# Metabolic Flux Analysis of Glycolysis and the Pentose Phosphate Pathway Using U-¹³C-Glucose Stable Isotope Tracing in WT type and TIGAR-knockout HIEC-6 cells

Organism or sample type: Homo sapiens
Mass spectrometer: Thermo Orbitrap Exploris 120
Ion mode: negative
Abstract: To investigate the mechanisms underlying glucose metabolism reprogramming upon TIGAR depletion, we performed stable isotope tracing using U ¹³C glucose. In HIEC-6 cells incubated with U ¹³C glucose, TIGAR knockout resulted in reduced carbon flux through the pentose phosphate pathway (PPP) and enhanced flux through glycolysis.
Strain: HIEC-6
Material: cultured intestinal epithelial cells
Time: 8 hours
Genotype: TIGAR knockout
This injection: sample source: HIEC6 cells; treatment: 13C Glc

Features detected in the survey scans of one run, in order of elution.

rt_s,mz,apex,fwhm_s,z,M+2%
396,274.872,6.6e5,5,-,-
396,217.003,3.7e5,104,-,-
396,159.939,3.7e5,5,-,-
396,112.012,3.2e5,4,-,-
396,667.564,2.7e5,5,-,-
396,296.063,2.2e5,4,2,-
396,324.915,2.1e5,6,-,-
396,87.009,2.0e5,3,-,-
396,427.851,2.0e5,6,-,-
396,196.036,1.8e5,4,-,-
396,272.089,1.9e6,3,1,14
396,333.029,1.8e6,4,2,-
396,615.158,1.7e6,3,1,12
396,539.879,1.3e6,7,-,-
396,193.026,1.3e6,4,1,22
396,111.009,1.2e6,4,-,-
396,78.959,1.1e6,5,-,-
396,306.067,1.0e6,3,1,8
396,306.077,9.3e5,4,1,14
396,338.049,8.6e5,3,1,13
396,402.995,7.8e5,4,1,-
396,168.989,5.7e5,10,-,-
396,133.014,4.4e5,6,-,-
396,564.952,3.8e5,5,1,-
396,363.992,3.7e5,4,-,-
396,113.015,3.2e5,4,-,-
396,335.030,2.7e5,4,-,-
396,74.119,2.5e5,3,-,-
396,649.101,2.5e5,5,-,-
396,715.083,2.4e5,3,-,-
396,538.022,2.0e5,4,-,-
397,362.994,9.9e5,5,-,-
397,203.087,7.7e5,5,-,-
397,334.026,7.3e5,4,2,-
397,361.996,7.0e5,4,-,-
397,307.075,4.8e5,4,2,-
397,671.068,4.7e5,5,-,-
397,254.078,3.6e5,4,-,-
397,143.046,2.5e5,3,-,-
397,911.050,2.0e5,4,2,-
397,128.035,7.1e5,4,-,-
397,281.037,5.2e5,5,-,-
397,178.884,3.7e5,5,-,-
397,380.963,2.8e5,4,-,-
397,251.962,2.1e5,4,-,-
397,120.032,2.2e5,100,-,-
397,651.095,1.9e5,4,2,-
397,599.900,3.1e5,7,-,-
397,604.471,1.9e5,5,-,-
398,158.939,1.9e6,4,-,-
398,442.017,3.7e5,5,1,-
398,197.895,3.5e5,5,-,-
398,194.901,2.1e5,6,-,-
398,229.952,1.8e5,3,-,-
398,99.926,2.9e5,2,-,-
398,269.910,4.5e5,2,1,-
398,689.046,4.1e5,7,-,-
398,655.109,3.0e5,6,-,-
399,201.025,4.6e5,11,-,-
399,199.851,7.4e5,18,-,-
399,192.911,1.0e6,5,-,-
399,135.895,5.9e5,2,-,-
399,98.949,3.4e5,1,-,-
399,561.861,2.3e5,6,-,-
400,114.934,5.8e5,2,-,-
400,118.927,3.6e5,3,-,-
400,99.926,3.5e5,2,-,-
400,316.779,3.1e5,7,-,-
400,176.895,8.3e5,4,-,-
400,96.970,4.2e5,3,-,-
400,85.004,2.9e5,2,-,-
401,201.025,4.4e5,4,1,-
401,316.890,4.6e5,45,-,-
401,136.892,1.8e6,2,-,-
402,191.984,4.5e5,5,-,-
402,78.959,4.3e5,2,-,-
402,158.939,9.1e5,5,-,-
402,96.970,4.1e5,3,-,-
402,132.900,2.8e5,6,-,-
402,136.892,1.6e6,1,-,-
402,176.895,9.0e5,3,-,-
403,276.821,4.1e5,8,1,-
403,135.895,6.6e5,4,-,-
403,99.926,3.9e5,7,-,-
403,132.900,3.0e5,5,-,-
404,78.959,3.4e5,2,-,-
404,292.837,4.0e5,7,-,-
404,118.927,3.9e5,5,-,-
404,296.829,2.7e5,7,-,-
404,194.900,1.8e5,7,-,-
405,607.029,2.8e5,4,-,-
405,585.047,1.7e6,4,1,-
405,590.064,2.7e5,4,-,-
405,579.027,7.0e5,4,1,-
405,136.892,1.7e6,2,-,-
405,158.939,1.0e6,2,-,-
405,178.844,1.8e5,9,-,-
406,176.895,1.1e6,3,-,-
406,191.984,4.5e5,5,-,-
406,131.083,3.5e5,1,-,-
